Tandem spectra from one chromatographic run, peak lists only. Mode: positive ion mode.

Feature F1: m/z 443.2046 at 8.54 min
142.938[227] | 283.264[129] | 284.266[31] | 309.279[30] | 323.298[40] | 340.320[51] | 363.245[58] | 440.404[33] | 441.320[32] | 443.205[1000]

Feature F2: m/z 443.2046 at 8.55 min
142.938[201] | 283.261[96] | 323.293[79] | 324.296[34] | 363.246[53] | 364.251[53] | 381.200[28] | 443.204[1000]

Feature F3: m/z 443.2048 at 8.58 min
142.938[244] | 283.263[42] | 284.266[30] | 311.292[29] | 323.294[385] | 324.296[131] | 363.249[70] | 384.385[28] | 443.204[1000]

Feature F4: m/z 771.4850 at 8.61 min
443.209[70] | 487.228[45] | 771.486[1000]

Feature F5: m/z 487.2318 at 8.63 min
142.938[147] | 309.278[75] | 310.307[22] | 365.147[17] | 367.282[72] | 383.157[37] | 383.276[16] | 401.171[21] | 407.276[44] | 408.278[21] | 419.179[50] | 437.192[22] | 485.303[20] | 487.231[1000]

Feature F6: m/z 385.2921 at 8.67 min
283.262[243] | 284.264[74] | 297.279[1000] | 298.282[197] | 324.326[55] | 385.288[66]

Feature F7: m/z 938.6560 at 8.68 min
311.294[324] | 312.297[80] | 430.389[1000] | 431.393[271] | 432.394[42]

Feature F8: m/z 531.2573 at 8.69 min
166.088[37] | 201.115[52] | 283.261[70] | 411.307[124] | 412.309[48] | 451.302[76] | 529.373[53] | 531.257[1000]

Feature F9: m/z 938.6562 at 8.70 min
311.294[303] | 312.298[92] | 430.389[1000] | 431.392[269] | 432.396[55]

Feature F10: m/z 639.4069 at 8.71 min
553.304[20] | 639.409[1000]

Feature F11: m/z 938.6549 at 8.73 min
311.293[366] | 312.298[84] | 430.388[1000] | 431.391[322] | 432.391[39]

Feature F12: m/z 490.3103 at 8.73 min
133.084[72] | 144.073[58] | 311.294[54] | 365.148[46] | 419.178[83] | 487.365[61] | 488.362[121] | 490.310[1000]

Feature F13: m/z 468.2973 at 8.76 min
133.085[58] | 144.073[53] | 166.089[52] | 333.190[49] | 468.296[1000]

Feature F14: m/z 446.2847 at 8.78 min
309.278[131] | 310.282[147] | 311.286[57] | 333.187[75] | 443.269[58] | 443.331[108] | 446.284[1000]

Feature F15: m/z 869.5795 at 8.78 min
575.285[71] | 576.290[35] | 869.580[1000]

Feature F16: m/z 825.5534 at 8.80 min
133.085[8] | 531.251[9] | 825.554[1000]

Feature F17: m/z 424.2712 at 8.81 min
324.325[1000] | 424.270[124]

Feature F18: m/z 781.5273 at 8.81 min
781.529[1000]

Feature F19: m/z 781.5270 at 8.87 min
184.070[52] | 781.528[1000]

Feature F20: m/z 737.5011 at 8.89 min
133.085[48] | 166.085[32] | 737.502[1000]

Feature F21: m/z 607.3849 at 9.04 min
133.086[40] | 144.077[23] | 177.112[28] | 188.105[23] | 289.162[17] | 604.873[15] | 605.422[489] | 607.385[1000]

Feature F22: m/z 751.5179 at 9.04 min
585.367[9] | 751.518[1000]

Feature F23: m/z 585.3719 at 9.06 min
133.086[26] | 144.077[30] | 166.089[16] | 177.111[29] | 201.112[185] | 202.116[27] | 215.126[15] | 221.137[19] | 311.294[168] | 312.297[41] | 333.184[27] | 377.213[19] | 582.859[20] | 585.371[1000]

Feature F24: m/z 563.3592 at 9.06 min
133.086[33] | 144.076[11] | 166.088[14] | 177.112[20] | 188.102[7] | 221.137[7] | 289.160[9] | 333.188[17] | 377.216[10] | 399.272[6] | 560.349[13] | 560.854[16] | 561.397[197] | 563.358[1000]

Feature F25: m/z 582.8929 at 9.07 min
133.085[157] | 166.091[75] | 177.112[146] | 178.112[56] | 201.112[591] | 210.117[72] | 215.126[51] | 221.139[63] | 283.262[61] | 289.162[93] | 309.276[70] | 311.294[1000] | 333.188[140] | 377.215[75]

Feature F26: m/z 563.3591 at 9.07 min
133.086[12] | 144.076[12] | 166.088[10] | 177.113[16] | 188.103[8] | 221.137[6] | 289.162[7] | 333.188[20] | 377.209[10] | 419.224[6] | 560.351[13] | 560.851[12] | 561.397[166] | 563.359[1000]

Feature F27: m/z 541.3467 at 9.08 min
102.068[7] | 133.086[29] | 144.076[9] | 166.089[9] | 177.111[17] | 187.097[9] | 311.294[14] | 333.189[13] | 334.193[6] | 377.216[14] | 413.288[7] | 538.337[10] | 538.838[17] | 541.346[1000]

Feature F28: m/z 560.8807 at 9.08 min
133.086[1000] | 144.076[753] | 166.090[419] | 177.111[865] | 188.101[341] | 199.135[273] | 221.139[424] | 233.070[207] | 284.266[487] | 285.266[250] | 333.188[510] | 377.212[579] | 419.224[228] | 479.250[205]

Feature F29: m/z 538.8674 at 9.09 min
133.086[1000] | 144.076[941] | 166.089[420] | 177.112[833] | 187.095[268] | 188.102[267] | 221.138[247] | 289.163[515] | 311.296[266] | 333.186[676] | 375.198[216] | 377.214[609] | 419.225[253] | 525.285[264]

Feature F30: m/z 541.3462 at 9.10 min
133.087[21] | 144.077[17] | 166.088[9] | 177.113[12] | 187.096[18] | 188.101[8] | 221.140[9] | 289.162[11] | 311.293[22] | 333.189[20] | 377.214[8] | 538.338[17] | 538.836[10] | 541.346[1000]

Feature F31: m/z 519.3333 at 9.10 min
133.086[25] | 144.076[18] | 166.090[6] | 177.111[17] | 221.139[8] | 289.162[10] | 333.188[11] | 377.213[15] | 516.326[11] | 516.824[18] | 517.370[103] | 519.333[1000]

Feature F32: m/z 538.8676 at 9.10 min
133.086[1000] | 144.077[421] | 166.088[329] | 177.112[805] | 187.097[361] | 188.102[295] | 210.113[229] | 221.138[416] | 289.161[413] | 311.291[643] | 331.170[176] | 333.186[621] | 375.199[249] | 377.212[781]

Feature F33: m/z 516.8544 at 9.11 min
102.066[158] | 133.087[1000] | 144.077[506] | 166.089[241] | 177.111[804] | 188.106[155] | 221.138[228] | 265.165[163] | 289.162[299] | 331.174[179] | 333.188[484] | 375.202[155] | 377.214[488] | 413.287[155]

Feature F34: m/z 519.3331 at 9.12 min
133.086[26] | 144.077[26] | 166.089[11] | 177.113[16] | 188.101[7] | 221.137[10] | 289.161[7] | 333.189[15] | 377.213[14] | 421.238[7] | 516.324[12] | 516.827[19] | 517.369[74] | 519.333[1000]

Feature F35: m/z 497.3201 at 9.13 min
102.068[7] | 133.085[25] | 144.076[23] | 166.090[7] | 177.111[24] | 289.160[11] | 333.188[16] | 375.200[6] | 377.212[15] | 399.273[5] | 481.260[12] | 494.312[26] | 494.813[29] | 497.320[1000]

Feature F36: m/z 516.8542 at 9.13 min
133.085[1000] | 144.076[588] | 166.088[301] | 177.113[707] | 188.099[156] | 221.138[259] | 233.068[239] | 289.162[340] | 331.173[151] | 333.187[721] | 377.215[527] | 419.223[182] | 421.237[159] | 481.265[248]

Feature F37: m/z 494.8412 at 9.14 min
102.068[211] | 133.086[1000] | 144.076[773] | 166.088[301] | 177.111[776] | 178.114[200] | 221.135[293] | 277.094[228] | 287.144[225] | 289.163[436] | 333.188[597] | 334.187[241] | 377.212[598] | 419.226[476]

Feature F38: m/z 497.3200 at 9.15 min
133.085[27] | 144.076[16] | 177.112[22] | 188.101[10] | 221.138[7] | 289.163[11] | 333.187[26] | 377.214[11] | 419.222[12] | 481.260[10] | 494.311[16] | 494.814[15] | 495.312[7] | 497.319[1000]

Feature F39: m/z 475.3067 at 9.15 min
102.067[10] | 124.082[8] | 133.085[43] | 144.077[14] | 177.112[36] | 289.163[10] | 311.295[14] | 333.188[15] | 377.216[9] | 419.224[9] | 472.294[38] | 472.801[24] | 473.344[70] | 475.306[1000]

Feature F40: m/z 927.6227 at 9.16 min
133.087[6] | 177.112[6] | 923.667[7] | 927.624[1000]

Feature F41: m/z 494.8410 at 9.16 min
102.066[181] | 133.085[997] | 144.077[296] | 166.088[489] | 177.112[1000] | 199.098[257] | 221.136[351] | 289.163[377] | 305.162[225] | 331.168[276] | 333.187[625] | 375.198[260] | 377.214[702] | 481.264[277]

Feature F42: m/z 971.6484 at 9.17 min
133.085[15] | 884.612[14] | 971.648[1000]

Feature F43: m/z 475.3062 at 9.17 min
133.085[28] | 144.077[16] | 166.090[12] | 177.113[25] | 289.161[8] | 311.295[13] | 333.187[24] | 377.217[19] | 419.226[13] | 437.227[10] | 472.299[41] | 472.797[31] | 473.344[57] | 475.306[1000]

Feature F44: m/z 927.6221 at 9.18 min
133.084[11] | 177.113[8] | 924.663[7] | 927.623[1000]

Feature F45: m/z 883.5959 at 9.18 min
883.597[1000]

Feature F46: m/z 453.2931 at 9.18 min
102.067[8] | 124.079[10] | 133.086[35] | 144.076[9] | 166.088[7] | 177.112[32] | 221.136[9] | 333.187[14] | 377.212[8] | 437.236[9] | 450.284[34] | 450.785[35] | 451.284[20] | 453.293[1000]

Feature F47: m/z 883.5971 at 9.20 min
883.597[1000]

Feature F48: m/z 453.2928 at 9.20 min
133.085[28] | 144.076[12] | 177.112[15] | 207.052[9] | 233.069[13] | 289.161[19] | 309.279[9] | 333.188[20] | 377.214[14] | 437.236[14] | 450.284[30] | 450.786[66] | 451.287[23] | 453.293[1000]

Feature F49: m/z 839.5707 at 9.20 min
839.572[1000]

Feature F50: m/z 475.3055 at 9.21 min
177.112[96] | 472.798[73] | 473.344[335] | 475.305[1000]

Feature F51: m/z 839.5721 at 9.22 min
839.573[1000]

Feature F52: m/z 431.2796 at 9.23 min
177.112[35] | 233.067[63] | 251.079[28] | 277.096[37] | 311.295[105] | 312.295[51] | 406.763[44] | 428.268[67] | 428.773[84] | 429.315[133] | 429.772[38] | 431.278[1000]

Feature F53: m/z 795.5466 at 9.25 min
795.548[1000]

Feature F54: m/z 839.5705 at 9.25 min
839.570[1000]

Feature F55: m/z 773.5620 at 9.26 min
117.092[106] | 131.070[97] | 133.086[1000] | 134.088[65] | 175.095[75] | 177.111[613] | 178.117[59] | 183.211[163] | 221.137[136] | 227.236[100] | 265.165[54] | 271.263[95] | 309.189[55] | 315.290[101]

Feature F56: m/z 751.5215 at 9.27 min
751.522[1000]

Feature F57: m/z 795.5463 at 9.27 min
795.546[1000]

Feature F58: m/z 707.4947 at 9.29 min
707.412[6] | 707.496[1000]

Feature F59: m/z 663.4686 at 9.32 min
663.470[1000]

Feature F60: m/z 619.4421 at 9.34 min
619.443[1000]

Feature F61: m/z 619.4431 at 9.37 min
619.444[1000]

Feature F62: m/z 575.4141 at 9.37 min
575.416[1000]

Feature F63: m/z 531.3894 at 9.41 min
531.391[1000]

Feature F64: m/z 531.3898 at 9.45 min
531.390[1000]

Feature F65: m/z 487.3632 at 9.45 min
487.364[1000]

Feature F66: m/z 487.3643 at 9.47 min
487.305[7] | 487.364[1000]

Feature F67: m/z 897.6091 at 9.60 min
897.610[1000]

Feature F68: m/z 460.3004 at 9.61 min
311.293[273] | 312.296[79] | 339.324[127] | 377.208[66] | 437.245[50] | 458.417[68] | 460.301[1000]

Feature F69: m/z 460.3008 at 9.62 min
133.086[88] | 177.109[52] | 311.294[232] | 315.215[73] | 333.184[51] | 339.327[135] | 340.323[56] | 377.212[54] | 437.228[62] | 460.299[1000]

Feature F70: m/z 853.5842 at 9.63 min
849.632[7] | 853.585[1000]

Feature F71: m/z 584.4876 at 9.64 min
109.100[37] | 199.132[935] | 200.136[121] | 311.294[1000] | 312.297[336] | 584.486[312]

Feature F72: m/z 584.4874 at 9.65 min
109.102[41] | 199.133[941] | 200.135[127] | 311.294[1000] | 312.296[278] | 313.296[46] | 584.487[269]

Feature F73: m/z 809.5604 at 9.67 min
427.210[32] | 809.561[1000]

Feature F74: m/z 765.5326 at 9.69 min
355.281[6] | 765.533[1000]

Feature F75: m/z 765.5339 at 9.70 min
765.535[1000]

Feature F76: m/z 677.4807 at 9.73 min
675.451[16] | 677.481[1000]

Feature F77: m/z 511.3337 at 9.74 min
306.858[73] | 511.335[1000]

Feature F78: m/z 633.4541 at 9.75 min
631.435[29] | 633.455[1000]

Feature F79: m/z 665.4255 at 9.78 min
133.086[63] | 144.076[45] | 166.088[19] | 177.113[26] | 283.268[26] | 311.293[41] | 377.206[25] | 662.448[37] | 663.465[191] | 665.426[1000]

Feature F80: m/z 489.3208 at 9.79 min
487.361[1000] | 489.321[518]

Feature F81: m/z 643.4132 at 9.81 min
133.085[30] | 144.077[29] | 177.111[28] | 221.142[17] | 243.159[13] | 257.173[26] | 257.243[14] | 283.263[14] | 311.292[60] | 377.213[14] | 419.225[15] | 643.415[1000]

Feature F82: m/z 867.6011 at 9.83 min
471.232[15] | 867.602[1000]

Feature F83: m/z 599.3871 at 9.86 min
133.086[35] | 144.076[26] | 166.089[11] | 177.113[26] | 221.136[17] | 289.163[10] | 311.295[12] | 333.187[16] | 377.216[26] | 443.291[13] | 471.324[10] | 569.316[11] | 596.873[13] | 599.387[1000]

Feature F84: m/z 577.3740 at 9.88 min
133.086[25] | 144.075[35] | 177.112[25] | 188.103[11] | 333.188[8] | 375.191[7] | 377.211[18] | 421.237[11] | 427.303[7] | 457.315[7] | 574.398[8] | 574.873[7] | 575.412[59] | 577.374[1000]

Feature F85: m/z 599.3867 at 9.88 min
117.092[19] | 133.086[29] | 144.075[22] | 166.089[32] | 177.108[24] | 215.126[46] | 289.162[16] | 311.292[24] | 333.187[21] | 339.325[54] | 377.212[17] | 420.268[17] | 599.387[1000]

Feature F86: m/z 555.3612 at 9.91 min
117.093[6] | 124.078[7] | 133.087[24] | 144.077[20] | 166.088[17] | 171.138[7] | 177.111[16] | 210.116[7] | 309.280[11] | 333.190[11] | 377.213[18] | 421.236[9] | 553.357[7] | 555.361[1000]

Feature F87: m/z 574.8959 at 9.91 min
102.067[314] | 133.086[327] | 144.076[664] | 166.088[292] | 177.112[872] | 188.101[341] | 221.142[280] | 289.164[238] | 333.188[309] | 377.216[287] | 419.222[395] | 427.301[305] | 569.309[271] | 573.396[1000]

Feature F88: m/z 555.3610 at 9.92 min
133.087[24] | 144.075[26] | 166.091[11] | 171.137[13] | 177.112[23] | 188.103[8] | 289.160[8] | 309.277[14] | 333.190[21] | 377.215[13] | 378.218[10] | 515.253[8] | 552.856[11] | 555.361[1000]

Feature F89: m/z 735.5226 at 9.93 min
735.523[1000]

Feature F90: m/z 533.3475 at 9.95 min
102.067[7] | 133.086[21] | 144.076[14] | 166.088[14] | 177.112[23] | 188.100[7] | 221.136[7] | 333.190[14] | 377.211[12] | 419.218[8] | 463.254[8] | 525.286[10] | 531.387[28] | 533.348[1000]

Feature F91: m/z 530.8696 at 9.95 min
133.085[756] | 144.076[897] | 177.110[1000] | 188.103[281] | 221.138[227] | 287.150[164] | 289.162[282] | 331.175[182] | 333.186[352] | 377.215[397] | 419.221[164] | 421.235[212] | 525.284[193] | 529.369[289]

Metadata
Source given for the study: Homo sapiens
Instrument: maXis
Material: child mattress dust
Health: no asthma
Project: Mattress Dust
